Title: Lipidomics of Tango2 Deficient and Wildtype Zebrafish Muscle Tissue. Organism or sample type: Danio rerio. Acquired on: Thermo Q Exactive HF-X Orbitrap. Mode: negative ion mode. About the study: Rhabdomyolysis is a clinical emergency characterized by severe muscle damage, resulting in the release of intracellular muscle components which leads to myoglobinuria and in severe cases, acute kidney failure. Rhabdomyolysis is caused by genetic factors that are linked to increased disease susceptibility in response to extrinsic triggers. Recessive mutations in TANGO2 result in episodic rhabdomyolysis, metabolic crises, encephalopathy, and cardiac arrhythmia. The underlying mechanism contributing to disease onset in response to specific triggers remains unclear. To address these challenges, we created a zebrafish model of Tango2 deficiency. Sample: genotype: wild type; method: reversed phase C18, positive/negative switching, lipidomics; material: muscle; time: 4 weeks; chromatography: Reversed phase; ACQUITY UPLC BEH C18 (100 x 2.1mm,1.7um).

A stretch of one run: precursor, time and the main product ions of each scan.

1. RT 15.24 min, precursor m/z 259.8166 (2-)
Peak m/z	221.842	223.839
Height	1.00	0.75

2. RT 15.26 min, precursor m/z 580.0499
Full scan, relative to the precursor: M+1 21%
Peak m/z	51.052	207.037	210.921	278.749	279.020	347.026	349.001	360.651	367.035	491.049	511.039	559.036	560.042	580.050
Height	0.01	0.01	0.01	0.01	0.01	0.01	0.01	0.01	0.09	0.01	0.01	0.02	0.02	1.00

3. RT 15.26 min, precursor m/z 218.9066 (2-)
Peak m/z	60.627	61.987	132.990	154.992	159.893	160.842	170.987	172.883	174.990	175.037	178.992	179.010	184.876	190.993	198.981	199.000	201.835	202.888
Height	0.15	0.21	0.19	0.13	0.14	1.00	0.34	0.15	0.72	0.13	0.43	0.12	0.24	0.19	0.48	0.50	0.43	0.13

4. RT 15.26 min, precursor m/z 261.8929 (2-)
Peak m/z	60.943	99.925	153.868	160.842	162.838	184.876	210.892	219.845	220.853	223.839	224.909	225.799	225.835	228.903	242.919	243.810	246.869	261.893
Height	0.04	0.10	0.15	1.00	0.05	0.05	0.10	0.94	0.05	0.68	0.07	0.12	0.18	0.19	0.17	0.12	0.39	0.47

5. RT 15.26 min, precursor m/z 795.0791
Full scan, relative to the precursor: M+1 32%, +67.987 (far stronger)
Peak m/z	60.941	60.944	157.822	213.014	247.113	281.249	301.707	701.423	795.080
Height	0.61	0.27	0.23	0.27	0.25	0.37	0.62	0.43	1.00

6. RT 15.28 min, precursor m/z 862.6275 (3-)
Peak m/z	687.254	701.911	2039.513
Height	0.73	1.00	0.73

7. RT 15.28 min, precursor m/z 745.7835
Peak m/z	141.928	255.233	261.149	281.249	664.235	745.783
Height	0.20	0.40	0.22	0.61	0.21	1.00

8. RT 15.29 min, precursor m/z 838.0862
Peak m/z	100.015	169.141	218.833	411.254	540.957	838.081
Height	0.50	0.47	0.46	0.53	0.56	1.00

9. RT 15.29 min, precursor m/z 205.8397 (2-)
Peak m/z	125.872	157.862	160.842	161.849
Height	1.00	0.27	0.27	0.28

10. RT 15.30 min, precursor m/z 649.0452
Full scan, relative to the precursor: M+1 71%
Peak m/z	139.856	213.014	218.952	304.277	347.014	367.018	387.023	435.022	436.023	481.012	562.617	580.048	599.047	609.037	629.041	649.046
Height	0.01	0.03	0.05	0.01	0.02	0.02	0.02	0.20	0.01	0.01	0.01	0.02	0.01	0.01	0.05	1.00

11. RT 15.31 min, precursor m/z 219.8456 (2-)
Peak m/z	160.842	184.876	201.835	201.880	202.887	215.016	219.845
Height	0.07	0.01	0.03	0.01	0.01	0.03	1.00

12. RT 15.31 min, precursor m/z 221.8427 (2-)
Peak m/z	60.880	118.899	121.029	162.839	176.837	177.913	184.876	186.873	201.880	202.888	203.832	203.876	204.883	215.223	219.846	221.842
Height	0.01	0.01	0.01	0.10	0.06	0.01	0.01	0.01	0.01	0.01	0.02	0.01	0.02	0.04	0.01	1.00

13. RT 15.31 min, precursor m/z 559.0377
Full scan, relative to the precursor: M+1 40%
Peak m/z	209.768	215.214	215.236	273.277	284.926	340.787	415.981	499.005	519.026	539.022	559.036
Height	0.02	0.23	0.02	0.02	0.01	0.01	0.02	0.02	0.01	0.03	1.00

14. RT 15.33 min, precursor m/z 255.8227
Peak m/z	219.845
Height	1.00

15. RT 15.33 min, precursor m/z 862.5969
Peak m/z	68.077	213.015	591.321
Height	0.96	0.90	1.00

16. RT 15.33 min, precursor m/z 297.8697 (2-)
Peak m/z	134.895	215.739	219.845	228.903	246.869	260.885	261.893
Height	0.09	0.17	0.46	0.04	0.18	0.24	1.00

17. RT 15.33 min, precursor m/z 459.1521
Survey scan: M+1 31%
Peak m/z	245.091	398.994	459.151
Height	1.00	0.05	0.29

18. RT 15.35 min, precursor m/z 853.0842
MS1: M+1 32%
Peak m/z	60.946	86.974	118.845	194.966	213.016	281.305	701.874	853.089
Height	0.20	0.08	0.09	0.08	0.17	0.08	0.16	1.00

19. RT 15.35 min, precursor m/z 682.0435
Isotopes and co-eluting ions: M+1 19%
Peak m/z	60.951	92.995	143.011	213.014	229.009	239.011	301.710	453.034	519.375	650.056	682.044
Height	0.07	0.06	0.15	0.40	0.07	0.04	0.12	1.00	0.05	0.12	0.55

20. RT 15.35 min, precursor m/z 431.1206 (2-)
Peak m/z	57.008	60.652	97.953	115.548	128.811	173.058	199.037	217.484	231.011	231.075	241.629	301.708	350.989	370.996	390.996	398.670	410.999	431.121
Height	0.06	0.10	0.06	0.06	0.08	0.42	0.69	0.35	0.07	1.00	0.06	0.06	0.09	0.08	0.20	0.06	0.29	0.22

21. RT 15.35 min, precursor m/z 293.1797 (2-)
Peak m/z	60.650	96.959	162.839	193.160	217.467	233.003	252.990	272.995	293.180
Height	0.03	0.52	0.02	0.02	0.11	0.03	0.06	0.10	1.00

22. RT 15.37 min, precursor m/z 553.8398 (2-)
Peak m/z	52.014	60.595	71.102	116.928	118.943	146.937	148.649	155.031	162.933	187.942	202.929	218.983	231.934	301.646	404.314	457.371	567.909	583.043
Height	0.25	0.38	0.21	0.27	0.67	0.28	0.22	0.24	0.91	0.34	0.29	1.00	0.24	0.27	0.24	0.24	0.29	0.26

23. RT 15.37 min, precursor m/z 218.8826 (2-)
Peak m/z	60.592	61.987	68.293	132.990	154.992	160.842	166.866	170.987	172.174	174.989	175.038	178.993	184.876	190.992	198.982	198.999	201.835	202.888
Height	0.18	0.18	0.12	0.24	0.25	1.00	0.16	0.44	0.12	0.89	0.25	0.51	0.17	0.28	0.49	0.50	0.44	0.16

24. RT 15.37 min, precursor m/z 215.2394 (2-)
Peak m/z	60.581	116.995	125.872	126.881	128.995	153.129	157.863	159.042	166.993	170.870	171.102	175.000	182.860	194.988	195.006	197.117	219.456	219.482
Height	0.08	0.09	1.00	0.08	0.18	0.11	0.25	0.14	0.28	0.08	0.07	0.08	0.55	0.59	0.13	0.09	0.14	0.09

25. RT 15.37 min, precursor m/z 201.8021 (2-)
Peak m/z	159.893	164.836	166.833	201.802
Height	0.06	1.00	0.32	0.86

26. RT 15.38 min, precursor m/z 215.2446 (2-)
Peak m/z	82.038	116.995	122.893	125.872	127.870	128.995	153.128	157.862	159.043	166.992	167.007	171.101	182.859	194.988	195.006	197.118	219.073	239.639
Height	0.05	0.07	0.06	1.00	0.06	0.15	0.10	0.35	0.08	0.28	0.05	0.05	0.42	0.54	0.09	0.07	0.20	0.06

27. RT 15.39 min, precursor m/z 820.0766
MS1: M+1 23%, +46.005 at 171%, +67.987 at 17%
Peak m/z	91.860	95.968	338.368	581.870	673.862	820.076
Height	0.15	0.16	0.13	0.15	0.16	1.00

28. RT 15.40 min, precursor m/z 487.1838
Peak m/z	73.040	109.023	173.058	259.107	315.931	487.184
Height	0.64	0.05	0.05	1.00	0.05	0.53

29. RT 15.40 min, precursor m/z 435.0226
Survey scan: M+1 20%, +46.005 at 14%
Peak m/z	56.077	60.947	178.822	215.857	215.889	215.925	301.703	306.999	327.008	328.981	347.010	354.981	367.016	374.996	394.998	405.337	415.014	435.023
Height	0.01	0.01	0.01	0.01	0.02	0.02	0.01	0.01	0.03	0.01	0.02	0.01	0.01	0.01	0.01	0.01	0.02	1.00

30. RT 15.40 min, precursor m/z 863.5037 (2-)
Peak m/z	60.943	66.336	70.582	86.156	119.056	162.545	177.879	179.441	205.974	213.015	225.545	241.195	310.995	321.323	388.965	492.824	592.036	702.446
Height	0.69	0.51	0.44	0.48	0.50	0.49	0.51	0.49	0.51	0.71	0.47	0.58	0.47	0.52	0.51	0.56	0.58	1.00

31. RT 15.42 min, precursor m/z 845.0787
Peak m/z	60.945	60.947	78.958	209.982	267.181	620.529	702.148	845.071
Height	0.44	0.48	0.34	0.33	0.37	0.37	0.80	1.00

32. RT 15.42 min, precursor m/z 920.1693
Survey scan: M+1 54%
Peak m/z	77.014	192.944	301.709	701.536
Height	0.47	0.49	1.00	0.97

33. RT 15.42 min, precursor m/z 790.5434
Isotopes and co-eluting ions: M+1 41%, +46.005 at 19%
Peak m/z	56.971	60.944	60.947	75.085	76.041	128.828	196.232	255.235	283.267	301.710	518.468	562.231
Height	0.42	0.96	0.53	0.39	0.39	0.44	0.46	0.77	0.91	1.00	0.41	0.46

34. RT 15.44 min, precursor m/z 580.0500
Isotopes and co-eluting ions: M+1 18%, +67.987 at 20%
Peak m/z	191.881	200.984	347.029	367.035	491.050	506.141	559.037	560.043	580.050
Height	0.01	0.01	0.01	0.08	0.01	0.01	0.02	0.01	1.00

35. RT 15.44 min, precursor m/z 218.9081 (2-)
Peak m/z	60.943	60.946	61.987	132.990	146.216	158.892	160.842	170.988	172.884	174.990	175.038	178.992	184.876	190.992	198.982	199.001	199.018	201.835
Height	0.17	0.30	0.22	0.24	0.14	0.17	1.00	0.38	0.21	1.00	0.23	0.62	0.13	0.30	0.54	0.70	0.24	0.37

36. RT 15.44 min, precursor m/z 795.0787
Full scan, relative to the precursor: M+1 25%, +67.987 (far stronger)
Peak m/z	60.948	72.053	251.071	281.248	301.704	305.964	703.552	795.077
Height	0.44	0.21	0.23	0.25	0.84	0.22	0.47	1.00

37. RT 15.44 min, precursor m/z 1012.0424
Peak m/z	198.976	301.709	419.291	703.561	703.683	1012.047
Height	0.15	0.49	0.18	0.35	0.19	1.00

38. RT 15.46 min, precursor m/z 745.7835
Peak m/z	60.947	62.966	127.026	160.031	256.235	281.248	282.254	301.706	694.461	701.587	745.786
Height	0.19	0.09	0.12	0.10	0.10	0.31	0.14	0.30	0.10	0.15	1.00

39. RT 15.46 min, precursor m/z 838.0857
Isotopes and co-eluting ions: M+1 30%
Peak m/z	123.022	193.038	366.991	708.831	838.086
Height	0.39	0.39	0.35	0.38	1.00

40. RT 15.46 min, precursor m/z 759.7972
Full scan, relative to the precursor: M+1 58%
Peak m/z	60.946	301.706	482.938	491.211	644.403	701.184	759.793
Height	0.78	0.56	0.30	0.29	0.30	0.29	1.00

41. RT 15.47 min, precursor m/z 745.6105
Peak m/z	60.942	90.923	281.250	282.255	301.704	607.411	628.734	637.999	702.455
Height	1.00	0.31	0.69	0.66	0.92	0.35	0.46	0.38	0.66

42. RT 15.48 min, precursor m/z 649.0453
Peak m/z	60.949	65.027	213.015	215.002	215.027	327.007	347.013	367.018	387.025	428.380	435.024	501.014	580.047	629.040	649.047
Height	0.03	0.01	0.03	0.03	0.15	0.01	0.02	0.02	0.02	0.01	0.21	0.02	0.02	0.04	1.00

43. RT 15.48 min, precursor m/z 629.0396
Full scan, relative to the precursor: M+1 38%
Peak m/z	59.948	167.211	218.949	416.025	474.136	609.036	629.040
Height	0.01	0.01	0.04	0.01	0.01	0.03	1.00

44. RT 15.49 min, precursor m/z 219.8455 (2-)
Peak m/z	60.597	129.866	159.893	160.842	184.876	201.835	201.880	202.887	219.845
Height	0.01	0.01	0.01	0.09	0.01	0.03	0.01	0.01	1.00

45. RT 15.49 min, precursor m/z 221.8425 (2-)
Peak m/z	60.943	60.946	99.925	118.899	121.029	141.867	154.993	162.839	176.837	176.904	177.913	184.876	201.879	202.886	203.832	204.883	219.846	221.842
Height	0.01	0.01	0.01	0.01	0.01	0.01	0.01	0.11	0.06	0.01	0.01	0.01	0.01	0.01	0.02	0.01	0.01	1.00

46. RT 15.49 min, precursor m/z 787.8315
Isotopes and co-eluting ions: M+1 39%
Peak m/z	60.942	138.047	152.996	281.247	283.264	312.722	467.008	673.279	702.035	714.131	787.830
Height	0.92	0.34	0.70	0.51	0.57	0.39	0.41	0.37	0.44	0.39	1.00

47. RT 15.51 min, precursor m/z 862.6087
Peak m/z	154.829	213.016	218.091	254.018	386.847	485.230	514.064	801.504
Height	0.15	0.50	1.00	0.19	0.18	0.19	0.20	0.20

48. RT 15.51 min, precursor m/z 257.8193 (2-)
Peak m/z	219.845	221.842
Height	0.43	1.00

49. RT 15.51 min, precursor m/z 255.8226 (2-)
Peak m/z	219.846
Height	1.00

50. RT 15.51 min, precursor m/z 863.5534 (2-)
Peak m/z	60.950	60.952	67.245	70.418	70.800	75.558	101.400	139.791	176.735	213.014	399.607	408.501	409.284	609.670	685.801	710.943
Height	0.38	0.52	0.24	0.29	0.28	0.29	0.25	0.24	0.25	0.29	0.32	0.29	0.32	0.33	0.30	1.00

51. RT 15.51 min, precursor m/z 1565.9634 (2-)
Peak m/z	153.661	186.919	326.303	590.138	711.059	791.399	1324.677
Height	0.23	0.25	0.25	0.28	1.00	0.31	0.30

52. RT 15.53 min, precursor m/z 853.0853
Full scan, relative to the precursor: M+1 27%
Peak m/z	60.944	170.066	213.014	350.996	381.830	655.804	752.088	853.087
Height	0.27	0.10	0.15	0.11	0.10	0.11	0.10	1.00

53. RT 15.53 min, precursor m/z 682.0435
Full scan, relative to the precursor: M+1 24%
Peak m/z	60.944	143.011	213.015	239.011	453.033	650.051	682.044
Height	0.08	0.24	0.38	0.09	1.00	0.11	0.42

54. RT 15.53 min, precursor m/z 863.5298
Peak m/z	213.015	301.696	435.023	597.099
Height	1.00	0.73	0.46	0.44

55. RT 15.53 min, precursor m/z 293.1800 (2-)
Peak m/z	60.786	96.959	215.744	233.003	252.989	272.996	293.180
Height	0.03	0.54	0.17	0.02	0.05	0.06	1.00

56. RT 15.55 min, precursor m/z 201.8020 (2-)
Peak m/z	159.893	164.836	166.833	201.802
Height	0.08	1.00	0.30	0.80

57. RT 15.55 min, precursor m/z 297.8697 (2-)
Peak m/z	134.894	217.398	219.845	228.903	246.869	260.885	261.893	297.869	301.700
Height	0.06	0.07	0.48	0.05	0.22	0.29	1.00	0.05	0.04

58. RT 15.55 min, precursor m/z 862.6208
Peak m/z	60.950	92.101	101.104	158.039	213.015	271.250	281.061	613.921	626.215	708.458	708.602
Height	0.78	0.32	0.27	0.30	0.65	0.34	0.33	0.34	0.31	1.00	0.63

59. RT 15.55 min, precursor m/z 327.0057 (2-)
Peak m/z	60.677	62.640	64.168	69.620	111.317	114.175	164.513	199.850	216.986	218.795	238.382	238.995	240.989	278.985	286.992	307.001	309.244	327.006
Height	0.04	0.01	0.02	0.02	0.02	0.02	0.02	0.03	0.14	0.02	0.02	0.02	0.02	0.04	0.12	0.25	0.02	1.00

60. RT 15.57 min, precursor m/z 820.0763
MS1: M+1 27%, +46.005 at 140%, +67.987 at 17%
Peak m/z	90.914	206.013	429.448	507.416	820.074
Height	0.05	0.06	0.07	0.06	1.00

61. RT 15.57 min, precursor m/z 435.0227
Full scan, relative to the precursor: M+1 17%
Peak m/z	307.001	310.995	327.006	347.013	354.984	374.987	395.009	415.019	435.023
Height	0.01	0.01	0.02	0.02	0.01	0.01	0.01	0.03	1.00

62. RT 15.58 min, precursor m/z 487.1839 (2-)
Peak m/z	60.874	64.348	66.943	73.040	84.148	87.906	115.326	119.829	167.613	175.911	215.240	215.265	259.107	446.998	487.181	512.400
Height	0.17	0.06	0.06	0.81	0.06	0.05	0.06	0.06	0.06	0.07	0.80	0.08	1.00	0.08	0.60	0.06

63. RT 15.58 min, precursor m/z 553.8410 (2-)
Peak m/z	53.287	54.526	56.864	60.870	60.873	67.657	76.987	118.943	158.938	162.933	169.344	187.942	196.404	202.929	205.015	215.236
Height	0.07	0.06	0.06	0.11	0.10	0.06	0.07	0.22	0.08	0.27	0.07	0.14	0.07	0.09	0.06	1.00

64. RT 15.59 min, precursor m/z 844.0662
Peak m/z	60.944	60.947	378.814	702.747
Height	1.00	0.70	0.53	0.89

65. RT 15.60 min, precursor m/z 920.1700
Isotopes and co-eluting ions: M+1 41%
Peak m/z	429.127	666.269	678.337	702.084
Height	0.51	0.60	0.57	1.00

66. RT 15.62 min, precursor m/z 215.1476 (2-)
Peak m/z	60.945	78.918	122.893	123.204	125.873	126.881	128.995	153.128	157.863	159.042	166.992	171.103	182.860	186.896	194.987	195.007	197.119	219.068
Height	0.09	0.07	0.07	0.07	1.00	0.08	0.17	0.09	0.23	0.14	0.41	0.11	0.70	0.10	0.65	0.13	0.11	0.11

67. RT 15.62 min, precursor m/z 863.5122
Peak m/z	204.809	213.013	219.079	326.782	382.257	413.682
Height	0.22	0.52	1.00	0.24	0.23	0.21

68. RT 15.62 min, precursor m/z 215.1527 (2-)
Peak m/z	60.590	61.987	82.288	116.995	125.872	128.995	153.129	157.863	159.043	166.993	167.009	170.869	171.102	182.859	194.987	195.006	197.119	219.068
Height	0.10	0.06	0.07	0.07	1.00	0.13	0.08	0.24	0.11	0.32	0.07	0.06	0.09	0.72	0.54	0.12	0.10	0.27

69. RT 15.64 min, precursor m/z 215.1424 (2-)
Peak m/z	60.858	60.861	116.995	120.353	120.562	125.872	126.880	128.995	153.128	157.862	159.042	166.993	171.103	175.001	182.859	194.988	195.006	239.797
Height	0.07	0.11	0.07	0.06	0.07	1.00	0.08	0.09	0.10	0.31	0.09	0.33	0.08	0.06	0.61	0.63	0.12	0.06

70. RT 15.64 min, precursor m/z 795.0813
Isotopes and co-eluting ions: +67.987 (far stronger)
Peak m/z	60.946	79.868	80.088	208.068	702.635	795.078
Height	0.71	0.25	0.25	0.27	0.37	1.00

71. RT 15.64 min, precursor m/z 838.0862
Peak m/z	69.890	183.038	218.978	241.743	274.965	540.313	589.921	635.114	838.079
Height	0.22	0.20	1.00	0.20	0.21	0.24	0.24	0.27	0.35

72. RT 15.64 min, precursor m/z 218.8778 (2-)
Peak m/z	60.595	61.987	119.180	132.990	142.898	154.992	160.842	170.988	174.989	175.037	178.993	184.877	190.993	198.982	199.000	201.835	202.888	209.000
Height	0.18	0.33	0.16	0.30	0.23	0.23	0.87	0.37	1.00	0.23	0.67	0.24	0.35	0.54	0.78	0.40	0.19	0.16

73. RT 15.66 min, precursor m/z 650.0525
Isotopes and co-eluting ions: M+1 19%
Peak m/z	60.948	65.020	115.921	213.014	215.013	215.039	367.019	435.024	436.028	441.919	650.051
Height	0.08	0.03	0.03	0.21	0.36	0.09	0.03	0.12	0.11	0.03	1.00

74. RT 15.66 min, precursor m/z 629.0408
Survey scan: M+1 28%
Peak m/z	114.879	132.119	137.860	218.956	240.270	317.809	416.029	541.023	629.039
Height	0.01	0.01	0.01	0.06	0.01	0.01	0.02	0.01	1.00
